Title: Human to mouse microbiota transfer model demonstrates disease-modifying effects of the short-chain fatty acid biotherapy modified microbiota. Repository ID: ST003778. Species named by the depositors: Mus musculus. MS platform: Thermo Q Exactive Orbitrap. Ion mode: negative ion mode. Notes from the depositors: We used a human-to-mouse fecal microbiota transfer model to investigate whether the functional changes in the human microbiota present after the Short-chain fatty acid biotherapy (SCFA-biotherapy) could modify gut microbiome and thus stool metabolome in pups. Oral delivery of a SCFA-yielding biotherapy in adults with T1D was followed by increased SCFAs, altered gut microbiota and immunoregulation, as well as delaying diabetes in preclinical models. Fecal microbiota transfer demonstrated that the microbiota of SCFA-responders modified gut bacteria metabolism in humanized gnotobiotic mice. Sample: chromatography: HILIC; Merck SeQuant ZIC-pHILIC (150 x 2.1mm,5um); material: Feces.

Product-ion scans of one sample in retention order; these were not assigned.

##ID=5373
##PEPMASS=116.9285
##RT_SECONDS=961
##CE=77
M/Z          height
60.993       100
72.969       28
73.029       14
99.926       15
116.928      17

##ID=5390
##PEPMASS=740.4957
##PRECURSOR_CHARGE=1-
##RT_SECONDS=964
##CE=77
M/Z          height
61.988       100
81.034       2
83.050       4
225.161      2

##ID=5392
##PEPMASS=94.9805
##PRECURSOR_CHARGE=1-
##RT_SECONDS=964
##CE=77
M/Z          height
59.967       2
75.962       3
76.970       100
77.969       6
94.980       57

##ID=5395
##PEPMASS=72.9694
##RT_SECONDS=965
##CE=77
M/Z          height
52.543       59
65.500       64
67.426       64
72.970       100

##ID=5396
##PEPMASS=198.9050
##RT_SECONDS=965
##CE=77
M/Z          height
59.985       11
60.993       100
72.969       9
79.957       5
80.965       3
83.050       4
92.065       2
93.035       2
111.045      2
127.040      2
137.024      2
154.914      3
198.905      5

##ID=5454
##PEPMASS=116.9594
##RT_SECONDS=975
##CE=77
M/Z          height
60.993       100
72.969       29
73.029       2
99.926       8

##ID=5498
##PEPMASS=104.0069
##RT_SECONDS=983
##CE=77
M/Z          height
59.013       100
60.017       3

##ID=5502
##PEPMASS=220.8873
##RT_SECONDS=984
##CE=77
M/Z          height
56.995       64
59.985       100
60.993       7
72.969       33
79.957       6
80.965       10
90.971       33
92.064       3
99.972       9
114.965      3
149.987      4
177.982      4
195.993      19
220.887      18

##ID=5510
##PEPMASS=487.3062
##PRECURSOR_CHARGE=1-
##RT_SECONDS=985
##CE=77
M/Z          height
59.013       41
69.034       29
71.014       67
79.957       100
80.965       86
92.063       93
92.069       75
96.009       82
98.025       30
101.025      32
102.056      46
108.045      37
128.035      73
145.098      54

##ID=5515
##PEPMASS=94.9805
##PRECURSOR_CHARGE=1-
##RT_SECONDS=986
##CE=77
M/Z          height
59.967       2
75.962       3
76.970       100
77.969       6
94.980       51

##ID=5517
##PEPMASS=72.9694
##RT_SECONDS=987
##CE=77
M/Z          height
52.753       72
69.734       69
72.969       100

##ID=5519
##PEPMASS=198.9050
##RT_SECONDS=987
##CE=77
M/Z          height
59.985       10
60.993       100
72.969       9
79.957       2
154.915      3
198.905      3

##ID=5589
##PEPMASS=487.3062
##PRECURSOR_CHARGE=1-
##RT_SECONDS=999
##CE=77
M/Z          height
59.013       59
71.014       54
79.957       100
80.965       89
96.009       100
110.132      39
127.051      60
128.035      70
131.082      86
147.057      37
202.944      40
443.691      39
479.879      40
484.877      37

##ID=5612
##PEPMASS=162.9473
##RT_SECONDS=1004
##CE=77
M/Z          height
60.993       100
61.996       10
62.997       7
72.969       12
72.993       2
73.029       2
74.968       30
79.957       2
87.009       4
101.024      6
118.957      5

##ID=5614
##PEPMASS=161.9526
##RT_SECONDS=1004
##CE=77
M/Z          height
60.993       100
72.969       36
74.968       4
116.959      4

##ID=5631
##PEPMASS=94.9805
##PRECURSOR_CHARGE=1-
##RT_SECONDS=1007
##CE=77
M/Z          height
59.967       2
75.962       3
76.970       100
77.969       6
94.980       50

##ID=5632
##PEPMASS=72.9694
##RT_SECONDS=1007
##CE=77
M/Z          height
52.092       36
59.057       35
63.574       34
72.969       100

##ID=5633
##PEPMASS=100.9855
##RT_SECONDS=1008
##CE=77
M/Z          height
56.995       100
59.013       3
60.993       71
71.014       3
73.029       5
100.985      2

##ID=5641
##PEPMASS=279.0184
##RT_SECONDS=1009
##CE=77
M/Z          height
59.985       3
71.014       3
79.957       100
80.965       33
87.009       3
99.008       5
110.025      90
124.007      17
145.098      2
176.011      3
218.013      31
220.888      2
222.886      3
279.017      3

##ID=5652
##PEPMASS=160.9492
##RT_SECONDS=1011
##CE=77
M/Z          height
60.993       100
72.969       40
116.959      5

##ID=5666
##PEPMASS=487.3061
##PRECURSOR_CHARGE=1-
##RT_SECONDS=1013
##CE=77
M/Z          height
59.013       41
71.014       58
79.957       100
80.965       72
127.051      39
128.035      50
128.072      38
131.082      86
145.098      60
237.001      31
253.119      53
330.169      40
356.145      93
451.330      37

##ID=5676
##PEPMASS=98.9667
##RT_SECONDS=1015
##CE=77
M/Z          height
52.054       20
58.029       21
60.009       29
60.993       100
76.912       21
78.966       26
81.953       43
92.066       50

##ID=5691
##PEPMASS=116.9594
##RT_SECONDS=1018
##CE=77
M/Z          height
60.993       100
72.969       30
99.926       5

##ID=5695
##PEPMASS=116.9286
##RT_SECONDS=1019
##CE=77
M/Z          height
60.993       100
72.969       27
99.926       5
116.928      6

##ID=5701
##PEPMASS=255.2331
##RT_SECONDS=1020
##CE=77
M/Z          height
59.985       5
72.969       5
79.957       12
80.965       9
87.008       3
89.963       6
90.971       18
124.040      8
125.044      5
172.917      100
207.054      4
212.140      3
216.907      13
255.233      41

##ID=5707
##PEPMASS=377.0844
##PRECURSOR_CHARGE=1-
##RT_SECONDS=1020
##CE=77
M/Z          height
71.014       6
79.957       9
80.965       11
92.062       4
92.068       5
172.917      5
178.060      31
190.059      4
233.065      100
234.069      8
247.081      9
249.039      8
249.096      5
277.092      6

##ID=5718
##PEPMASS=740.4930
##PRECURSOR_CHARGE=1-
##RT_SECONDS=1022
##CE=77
M/Z          height
61.988       100
81.034       4
83.050       5
92.066       5
225.161      3
677.495      2

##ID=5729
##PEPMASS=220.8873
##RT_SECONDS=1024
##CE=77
M/Z          height
56.995       65
59.985       100
60.993       5
72.969       32
79.957       14
80.965       15
92.062       2
92.067       4
114.965      4
116.959      2
125.024      2
134.028      2
140.035      4
220.887      20

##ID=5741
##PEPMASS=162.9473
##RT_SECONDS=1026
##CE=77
M/Z          height
60.993       100
61.988       2
61.996       11
62.997       8
72.969       15
74.968       33
79.957       6
80.965       3
101.024      3
118.957      5
120.045      2

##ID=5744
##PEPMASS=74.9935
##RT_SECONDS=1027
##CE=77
M/Z          height
58.118       2
70.039       2
72.993       3
74.994       100

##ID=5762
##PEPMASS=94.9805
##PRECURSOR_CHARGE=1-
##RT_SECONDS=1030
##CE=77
M/Z          height
59.967       2
75.962       3
76.970       100
77.969       6
94.980       52

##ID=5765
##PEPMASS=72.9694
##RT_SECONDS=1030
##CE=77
M/Z          height
53.551       32
72.969       100

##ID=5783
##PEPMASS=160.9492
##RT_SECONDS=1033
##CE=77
M/Z          height
60.993       100
72.969       42
116.959      5

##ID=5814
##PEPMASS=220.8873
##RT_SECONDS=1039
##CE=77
M/Z          height
56.995       65
59.985       100
60.993       4
71.014       3
72.969       35
79.957       18
80.965       16
92.066       6
112.040      5
114.965      5
130.050      3
160.062      6
178.073      5
220.887      20

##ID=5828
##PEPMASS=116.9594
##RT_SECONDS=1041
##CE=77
M/Z          height
60.993       100
72.969       29
99.926       10

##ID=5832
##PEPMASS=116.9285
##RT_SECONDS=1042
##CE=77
M/Z          height
60.993       100
72.969       25
99.926       11
116.928      14

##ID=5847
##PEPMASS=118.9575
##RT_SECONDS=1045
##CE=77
M/Z          height
59.013       3
60.993       100
61.988       3
61.996       9
62.997       10
71.013       2
72.969       6
74.968       29
78.959       5
79.957       7
90.971       2
95.952       5
100.926      12
101.924      4

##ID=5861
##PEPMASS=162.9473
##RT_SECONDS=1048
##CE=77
M/Z          height
59.013       3
60.993       100
61.988       7
61.996       7
62.997       8
72.969       12
74.968       32
79.957       11
80.965       5
92.065       4
101.024      3
118.041      4
118.957      4
120.045      6

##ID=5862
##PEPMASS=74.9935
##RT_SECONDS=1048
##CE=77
M/Z          height
51.539       1
51.607       2
52.396       1
52.480       1
55.357       2
55.684       1
56.003       1
74.994       100

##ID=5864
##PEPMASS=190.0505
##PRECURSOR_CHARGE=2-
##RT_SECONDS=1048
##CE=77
M/Z          height
72.993       5
79.957       49
80.965       100
87.009       5
90.971       8
103.004      7
124.051      15
126.067      6
129.019      6
145.098      8
146.062      4
164.939      8
186.089      5
221.104      7

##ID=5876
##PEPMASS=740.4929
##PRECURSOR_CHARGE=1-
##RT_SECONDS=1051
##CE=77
M/Z          height
61.988       100
83.050       3
92.067       3

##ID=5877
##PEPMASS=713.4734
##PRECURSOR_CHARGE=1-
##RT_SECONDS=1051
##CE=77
M/Z          height
56.474       46
58.142       48
79.957       100
95.535       59
151.797      62
576.229      75
652.804      66

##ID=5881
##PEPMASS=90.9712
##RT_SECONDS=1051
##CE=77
M/Z          height
59.013       2
59.967       1
72.993       1
74.991       3
75.962       2
90.971       100

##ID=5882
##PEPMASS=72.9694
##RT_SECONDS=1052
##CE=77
M/Z          height
51.695       100
70.248       75

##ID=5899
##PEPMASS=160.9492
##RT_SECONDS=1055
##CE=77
M/Z          height
59.013       2
60.993       100
71.014       3
72.969       37
73.029       3
85.029       3
116.959      6

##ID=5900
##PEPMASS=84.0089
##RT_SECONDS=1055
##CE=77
M/Z          height
55.019       7
66.959       100
68.956       50

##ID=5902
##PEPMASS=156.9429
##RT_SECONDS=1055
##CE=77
M/Z          height
74.994       29
75.994       4
79.957       9
90.971       100

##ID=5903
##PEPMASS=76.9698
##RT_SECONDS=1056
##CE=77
M/Z          height
59.967       8
75.030       1
76.970       100

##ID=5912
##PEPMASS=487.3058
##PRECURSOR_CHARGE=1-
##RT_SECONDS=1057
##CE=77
M/Z          height
59.013       45
71.013       56
79.957       100
80.965       69
85.030       29
96.009       42
127.052      40
128.035      39
131.983      32
145.099      37
277.901      39
426.117      37
427.464      35
478.421      32

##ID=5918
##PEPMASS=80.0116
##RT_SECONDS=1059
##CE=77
M/Z          height
61.988       100
63.962       81
65.014       64

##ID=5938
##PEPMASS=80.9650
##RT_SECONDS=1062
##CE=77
M/Z          height
61.988       4
78.959       3
80.965       100

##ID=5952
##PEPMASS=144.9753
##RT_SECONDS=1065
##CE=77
M/Z          height
56.995       53
60.993       18
71.011       2
79.957       3
83.050       2
85.029       2
99.926       100
100.926      17
100.985      5
101.060      4
101.924      5
102.056      9
128.035      2

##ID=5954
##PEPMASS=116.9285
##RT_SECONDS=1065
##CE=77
M/Z          height
60.993       100
72.969       26
73.029       6
99.926       48
100.926      6
116.928      58

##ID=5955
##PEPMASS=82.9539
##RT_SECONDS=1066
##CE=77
M/Z          height
66.959       17
82.954       100

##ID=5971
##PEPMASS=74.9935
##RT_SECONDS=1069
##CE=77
M/Z          height
62.376       1
74.994       100

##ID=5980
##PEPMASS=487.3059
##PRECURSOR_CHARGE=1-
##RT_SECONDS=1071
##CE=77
M/Z          height
67.030       29
71.014       38
79.957       95
80.965       93
92.066       38
96.010       35
156.078      42
269.047      100
473.997      38

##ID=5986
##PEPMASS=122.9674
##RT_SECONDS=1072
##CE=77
M/Z          height
56.995       73
59.985       100
60.993       13
61.988       19
79.957       42
94.029       18
109.017      21

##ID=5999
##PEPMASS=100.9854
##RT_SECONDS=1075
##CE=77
M/Z          height
56.995       100
60.993       75
71.011       3
73.029       2

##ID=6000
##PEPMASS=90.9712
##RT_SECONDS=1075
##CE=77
M/Z          height
59.013       3
59.967       1
74.990       3
75.962       1
90.971       100

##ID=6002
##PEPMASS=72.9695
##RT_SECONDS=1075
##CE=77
M/Z          height
54.599       76
57.993       87
60.445       100

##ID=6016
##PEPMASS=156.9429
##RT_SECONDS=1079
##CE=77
M/Z          height
74.993       7
90.971       100
156.943      2

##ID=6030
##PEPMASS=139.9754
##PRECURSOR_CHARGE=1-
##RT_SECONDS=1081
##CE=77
M/Z          height
56.995       12
59.985       9
60.993       9
68.998       2
74.994       100
78.919       10
78.959       3
79.957       9
80.965       3
111.009      2

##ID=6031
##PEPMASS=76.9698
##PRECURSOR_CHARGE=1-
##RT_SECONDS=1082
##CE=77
M/Z          height
59.967       9
65.928       1
66.095       1
76.970       100

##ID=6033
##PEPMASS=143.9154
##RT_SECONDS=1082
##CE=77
M/Z          height
56.995       50
60.993       14
71.013       3
76.991       4
80.916       3
83.050       2
99.926       100
100.926      11
100.985      4
101.061      3
143.915      6

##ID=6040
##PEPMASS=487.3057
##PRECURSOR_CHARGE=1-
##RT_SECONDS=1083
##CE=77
M/Z          height
58.002       27
71.014       50
79.957       50
80.965       100
92.065       45
96.009       38
137.878      34
199.024      43
269.045      54
379.107      42
403.726      37

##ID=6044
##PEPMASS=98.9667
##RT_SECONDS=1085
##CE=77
M/Z          height
57.051       14
60.009       22
60.993       79
81.953       100

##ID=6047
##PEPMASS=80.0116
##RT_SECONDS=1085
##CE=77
M/Z          height
60.993       83
61.988       100
62.964       55

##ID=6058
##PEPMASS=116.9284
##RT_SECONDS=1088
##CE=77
M/Z          height
60.993       44
72.969       12
73.029       7
99.926       79
100.926      10
116.928      100

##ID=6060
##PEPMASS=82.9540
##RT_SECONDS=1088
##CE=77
M/Z          height
60.962       1
66.959       17
82.954       100

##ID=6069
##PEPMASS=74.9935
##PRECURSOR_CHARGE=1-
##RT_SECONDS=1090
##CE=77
M/Z          height
50.861       1
54.021       1
54.049       1
55.871       1
74.994       100

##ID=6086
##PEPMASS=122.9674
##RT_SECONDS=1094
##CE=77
M/Z          height
56.995       57
59.985       100
61.988       13
79.957       27
86.068       7
94.030       18
109.016      15

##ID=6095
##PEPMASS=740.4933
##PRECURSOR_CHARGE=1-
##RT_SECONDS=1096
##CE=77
M/Z          height
61.988       100
83.050       3

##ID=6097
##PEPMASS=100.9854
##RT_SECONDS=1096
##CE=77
M/Z          height
56.995       100
60.993       68
61.988       2

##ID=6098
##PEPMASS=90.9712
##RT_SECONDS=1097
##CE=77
M/Z          height
59.013       2
59.967       1
74.990       3
75.962       1
90.971       100

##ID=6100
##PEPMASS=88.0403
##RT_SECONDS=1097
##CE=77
M/Z          height
59.013       29
88.040       100

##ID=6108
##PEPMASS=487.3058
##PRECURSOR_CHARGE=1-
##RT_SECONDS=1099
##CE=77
M/Z          height
79.957       100
80.965       97
96.009       44
96.960       79
103.883      42
128.035      55
145.098      72
173.151      45
347.673      44

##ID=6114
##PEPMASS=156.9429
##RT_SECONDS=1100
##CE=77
M/Z          height
74.994       3
90.971       100

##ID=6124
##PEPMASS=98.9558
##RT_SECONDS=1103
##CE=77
M/Z          height
60.009       1
60.993       8
79.957       3
80.956       4
81.953       34
87.070       1
92.062       1
92.067       1
98.956       100

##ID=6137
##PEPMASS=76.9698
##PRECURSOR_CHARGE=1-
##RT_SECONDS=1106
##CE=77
M/Z          height
50.991       1
59.967       10
76.970       100

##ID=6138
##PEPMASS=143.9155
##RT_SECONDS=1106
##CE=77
M/Z          height
56.995       40
60.993       12
76.991       4
80.917       4
83.050       3
99.926       100
100.926      14
100.985      4
101.061      2
143.915      4

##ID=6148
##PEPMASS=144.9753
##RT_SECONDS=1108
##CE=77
M/Z          height
56.995       53
60.993       16
83.050       2
99.926       100
100.926      16
100.985      5
101.061      2
101.924      4
102.056      4

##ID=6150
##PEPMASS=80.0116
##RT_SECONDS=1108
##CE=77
M/Z          height
61.988       100
76.079       56

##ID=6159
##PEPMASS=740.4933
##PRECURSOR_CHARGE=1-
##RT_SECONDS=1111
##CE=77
M/Z          height
61.988       100
81.034       3
83.050       4
225.161      3

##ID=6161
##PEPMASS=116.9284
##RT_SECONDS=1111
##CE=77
M/Z          height
60.993       24
72.969       6
73.029       6
99.926       81
100.926      10
116.928      100

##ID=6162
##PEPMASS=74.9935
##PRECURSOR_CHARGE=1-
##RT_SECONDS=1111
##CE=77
M/Z          height
56.438       1
58.786       1
59.503       1
74.994       100

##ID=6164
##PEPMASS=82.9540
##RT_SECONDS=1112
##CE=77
M/Z          height
66.959       17
82.954       100

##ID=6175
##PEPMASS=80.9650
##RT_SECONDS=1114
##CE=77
M/Z          height
59.929       2
80.965       100

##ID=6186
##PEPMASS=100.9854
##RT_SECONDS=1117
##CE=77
M/Z          height
56.995       100
60.993       67
71.011       2

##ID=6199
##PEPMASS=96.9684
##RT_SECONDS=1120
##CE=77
M/Z          height
77.969       3
78.959       5
78.966       3
79.957       100

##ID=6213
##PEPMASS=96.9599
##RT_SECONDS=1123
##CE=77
M/Z          height
77.969       1
78.959       1
78.967       1
79.957       33
96.960       100

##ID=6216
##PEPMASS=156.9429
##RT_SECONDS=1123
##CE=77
M/Z          height
69.034       11
71.013       2
79.957       3
90.971       100
